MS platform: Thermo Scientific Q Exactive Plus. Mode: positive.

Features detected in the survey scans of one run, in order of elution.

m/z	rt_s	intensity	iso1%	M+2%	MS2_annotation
158.9639	44	1.8e7	-	-
197.1005	44	1.2e7	6	-	Arginine, C6H14N4O2 [M+Na]+
219.0827	44	8.6e6	-	-
200.0403	44	6.9e6	-	-
175.1186	46	9.3e7	6	1	Arginine, C6H14N4O2 [M+H]+
527.1567	46	6.5e7	20	5
851.2616	46	2.9e7	36	11
543.1306	46	1.4e7	21	8
290.1453	46	9.8e6	10	-
703.2248	46	5.9e6	-	-
179.1281	46	5.5e6	-	-
147.0761	46	1.1e8	5	-
689.2092	46	9.4e7	27	8
134.0444	46	8.2e7	4	2
134.1172	46	5.5e7	-	-
253.1290	46	2.0e7	12	-
106.0496	46	1.9e7	-	-
275.1343	46	1.6e7	-	-
439.1412	46	1.4e7	17	-
167.0733	46	1.4e7	6	-
800.2644	46	1.4e7	30	11
244.1652	46	1.3e7	12	-
541.1723	46	1.1e7	23	-
705.1831	46	1.1e7	29	-
221.0764	46	1.0e7	-	-
262.1393	46	8.3e6	11	-
248.0873	46	8.0e6	8	-
381.0785	46	7.6e6	14	-
88.0391	46	7.3e6	-	-
395.0941	46	7.1e6	-	-
133.0604	46	7.0e6	-	-
116.0339	46	6.7e6	-	-
198.0844	46	4.7e6	-	-
225.1229	46	4.3e6	-	-
148.0600	47	4.9e8	5	1
130.0496	47	1.5e8	5	-
84.0444	47	7.0e7	5	-
379.1201	47	5.0e7	14	3
120.0652	47	4.7e7	4	-
176.1026	47	4.2e7	-	-	Citrulline, C6H13N3O3 [M+H]+
